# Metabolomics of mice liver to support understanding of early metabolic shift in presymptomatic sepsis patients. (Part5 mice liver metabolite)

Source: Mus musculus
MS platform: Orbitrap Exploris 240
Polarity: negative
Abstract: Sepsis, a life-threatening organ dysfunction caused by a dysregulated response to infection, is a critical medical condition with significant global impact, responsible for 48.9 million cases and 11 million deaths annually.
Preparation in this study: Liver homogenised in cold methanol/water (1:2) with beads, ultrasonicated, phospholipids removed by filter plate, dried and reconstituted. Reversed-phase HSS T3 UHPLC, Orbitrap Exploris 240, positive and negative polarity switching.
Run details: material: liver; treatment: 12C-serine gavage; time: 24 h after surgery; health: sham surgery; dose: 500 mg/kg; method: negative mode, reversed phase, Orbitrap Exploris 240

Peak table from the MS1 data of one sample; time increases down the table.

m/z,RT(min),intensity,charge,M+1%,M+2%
288.936,10.83,4.9e4,-,-,-
250.884,10.83,4.2e4,-,-,-
557.337,10.84,6.6e4,-,-,-
197.924,10.86,5.3e4,-,-,-
222.841,10.86,5.3e4,-,-,-
183.856,10.88,9.3e4,-,-,-
550.799,10.88,4.6e4,-,-,-
342.825,10.88,4.6e4,-,-,-
306.924,10.88,4.4e4,-,-,-
200.859,10.89,1.6e5,-,-,-
223.901,10.89,1.3e5,-,-,-
219.951,10.89,1.3e5,-,-,-
222.950,10.89,1.1e5,-,-,-
102.934,10.91,8.1e4,-,-,-
411.880,10.94,6.3e4,-,-,-
349.903,10.94,4.7e4,-,-,-
462.878,10.95,7.7e4,-,-,-
464.803,10.95,4.4e4,-,-,-
604.792,10.95,4.3e4,-,-,-
343.894,10.95,4.3e4,-,-,-
463.891,10.95,4.2e4,-,-,-
778.711,10.96,4.2e4,-,-,-
224.909,10.97,4.5e4,-,-,-
223.901,10.99,1.0e5,-,-,-
327.831,10.99,4.7e4,-,-,-
178.904,10.99,4.2e4,-,-,-
654.806,11.00,5.0e4,-,-,-
123.902,11.02,2.8e5,-,-,-
305.870,11.02,4.6e4,-,-,-
244.884,11.02,4.3e4,-,-,-
624.755,11.03,4.9e4,-,-,-
672.780,11.03,4.5e4,-,-,-
102.934,11.04,8.4e4,-,-,-
219.951,11.06,1.1e5,-,-,-
271.228,11.06,4.3e4,-,-,-
372.901,11.07,4.9e4,-,-,-
176.875,11.10,4.6e4,-,-,-
284.878,11.10,4.2e4,-,-,-
515.824,11.11,2.3e5,-,-,-
201.859,11.11,2.3e5,-,-,-
212.911,11.11,2.3e5,-,-,-
183.856,11.11,2.3e5,-,-,-
201.867,11.11,1.8e5,-,-,-
312.836,11.11,1.6e5,-,-,-
199.851,11.11,1.6e5,-,-,-
338.874,11.11,1.6e5,-,-,-
241.914,11.11,1.3e5,-,-,-
660.711,11.11,1.3e5,-,-,-
225.799,11.11,1.3e5,-,-,-
527.808,11.11,1.1e5,-,-,-
235.827,11.11,1.1e5,-,-,-
597.791,11.11,1.0e5,-,-,-
259.872,11.11,1.0e5,-,-,-
500.785,11.11,9.6e4,-,-,-
350.858,11.11,9.2e4,-,-,-
229.862,11.11,7.3e4,-,-,-
227.796,11.11,5.6e4,-,-,-
143.914,11.11,4.9e4,-,-,-
421.843,11.11,4.8e4,-,-,-
482.811,11.11,4.7e4,-,-,-
561.865,11.11,4.7e4,-,-,-
262.858,11.11,4.6e4,-,-,-
115.921,11.14,3.2e5,-,-,-
99.926,11.14,2.9e5,-,-,-
134.895,11.14,1.8e5,-,-,-
102.932,11.14,1.1e5,-,-,-
136.892,11.14,5.9e4,-,-,-
489.826,11.14,5.6e4,-,-,-
86.947,11.14,5.4e4,-,-,-
165.894,11.14,5.4e4,-,-,-
197.924,11.14,4.8e4,-,-,-
550.799,11.14,4.7e4,-,-,-
365.884,11.14,4.6e4,-,-,-
223.901,11.17,1.3e5,-,-,-
451.808,11.17,5.2e4,-,-,-
104.929,11.17,4.5e4,-,-,-
251.915,11.18,4.7e4,-,-,-
116.921,11.18,4.2e4,-,-,-
305.860,11.19,5.3e4,-,-,-
233.890,11.20,4.7e4,-,-,-
98.939,11.21,2.1e5,-,-,-
145.924,11.21,1.6e5,-,-,-
142.929,11.21,7.5e4,-,-,-
342.825,11.21,4.5e4,-,-,-
218.952,11.22,4.9e4,-,-,-
624.755,11.24,4.8e4,-,-,-
266.896,11.24,4.3e4,-,-,-
474.781,11.25,4.3e4,-,-,-
223.901,11.26,1.3e5,-,-,-
462.878,11.28,7.4e4,-,-,-
200.859,11.31,1.8e5,-,-,-
191.932,11.37,5.6e4,-,-,-
673.742,11.37,5.5e4,-,-,-
418.846,11.37,4.3e4,-,-,-
135.895,11.37,4.2e4,-,-,-
200.859,11.40,2.2e5,-,-,-
121.904,11.40,9.5e4,-,-,-
201.867,11.40,8.5e4,-,-,-
225.798,11.40,6.4e4,-,-,-
597.790,11.40,5.9e4,-,-,-
199.851,11.40,5.9e4,-,-,-
263.866,11.40,4.8e4,-,-,-
136.892,11.40,4.7e4,-,-,-
165.894,11.40,4.4e4,-,-,-
219.951,11.41,1.4e5,-,-,-
127.942,11.41,7.9e4,-,-,-
83.931,11.41,7.3e4,-,-,-
294.880,11.41,4.4e4,-,-,-
519.778,11.41,4.3e4,-,-,-
518.831,11.41,4.2e4,-,-,-
454.135,11.41,4.1e4,-,-,-
212.921,11.42,6.3e4,-,-,-
318.798,11.42,4.4e4,-,-,-
216.870,11.42,4.2e4,-,-,-
146.884,11.44,4.3e4,-,-,-
464.803,11.45,4.6e4,-,-,-
390.872,11.45,4.4e4,-,-,-
624.707,11.47,4.2e4,-,-,-
297.925,11.47,4.1e4,-,-,-
426.829,11.49,4.2e4,-,-,-
462.878,11.51,7.1e4,-,-,-
114.949,11.53,6.1e4,-,-,-
158.939,11.53,5.7e4,-,-,-
346.864,11.53,5.2e4,-,-,-
162.934,11.54,4.2e4,-,-,-
289.895,11.54,4.2e4,-,-,-
223.902,11.55,1.3e5,-,-,-
793.690,11.55,4.3e4,-,-,-
102.934,11.56,9.5e4,-,-,-
271.228,11.56,5.4e4,-,-,-
468.816,11.60,4.4e4,-,-,-
611.717,11.63,4.3e4,-,-,-
102.934,11.65,7.7e4,-,-,-
182.902,11.65,4.2e4,-,-,-
162.934,11.66,4.6e4,-,-,-
308.864,11.69,5.1e4,-,-,-
294.880,11.69,4.2e4,-,-,-
233.890,11.70,4.9e4,-,-,-
598.854,11.71,4.7e4,-,-,-
285.853,11.72,4.9e4,-,-,-
544.819,11.74,4.2e4,-,-,-
102.933,11.75,6.9e4,-,-,-
104.929,11.75,4.5e4,-,-,-
680.058,11.76,9.7e4,1,65,42
270.971,11.76,4.6e4,-,-,-
670.029,11.77,7.5e4,1,54,54
102.934,11.78,8.5e4,-,-,-
278.890,11.78,5.0e4,-,-,-
365.884,11.79,4.2e4,-,-,-
219.951,11.80,1.1e5,-,-,-
690.750,11.82,4.1e4,-,-,-
224.909,11.83,4.3e4,-,-,-
304.915,11.84,5.5e4,-,-,-
147.939,11.84,4.3e4,-,-,-
149.004,11.90,5.1e4,-,-,-
187.889,11.91,5.1e4,-,-,-
172.894,11.92,4.2e4,-,-,-
397.138,11.93,4.6e4,-,-,-
165.894,11.93,4.4e4,-,-,-
462.877,11.95,5.5e4,-,-,-
519.778,11.97,4.3e4,-,-,-
550.799,11.98,4.7e4,-,-,-
223.901,11.99,1.4e5,-,-,-
102.934,12.00,8.9e4,-,-,-
256.868,12.01,4.7e4,-,-,-
356.130,12.02,4.4e4,-,-,-
191.932,12.03,4.1e4,-,-,-
357.922,12.04,4.2e4,-,-,-
209.919,12.06,4.3e4,-,-,-
219.951,12.08,1.1e5,-,-,-
754.740,12.11,5.2e4,-,-,-
257.920,12.12,4.3e4,-,-,-
191.932,12.12,4.1e4,-,-,-
672.780,12.13,4.5e4,-,-,-
102.934,12.16,9.8e4,-,-,-
610.810,12.16,5.7e4,-,-,-
654.806,12.16,5.6e4,-,-,-
133.904,12.17,4.1e4,-,-,-
241.914,12.19,1.1e5,-,-,-
171.947,12.19,5.9e4,-,-,-
142.929,12.19,4.9e4,-,-,-
384.874,12.19,4.6e4,-,-,-
165.894,12.19,4.5e4,-,-,-
120.908,12.19,4.4e4,-,-,-
579.812,12.19,4.2e4,-,-,-
174.952,12.19,4.1e4,-,-,-
175.962,12.20,6.0e4,-,-,-
178.961,12.20,4.7e4,-,-,-
496.790,12.21,5.6e4,-,-,-
219.951,12.24,1.0e5,-,-,-
358.841,12.24,4.2e4,-,-,-
462.878,12.25,6.9e4,-,-,-
288.937,12.25,5.0e4,-,-,-
604.793,12.28,4.9e4,-,-,-
562.778,12.28,4.2e4,-,-,-
102.934,12.29,6.9e4,-,-,-
624.707,12.29,4.4e4,-,-,-
738.767,12.31,4.2e4,-,-,-
747.692,12.32,5.3e4,-,-,-
619.767,12.33,4.8e4,-,-,-
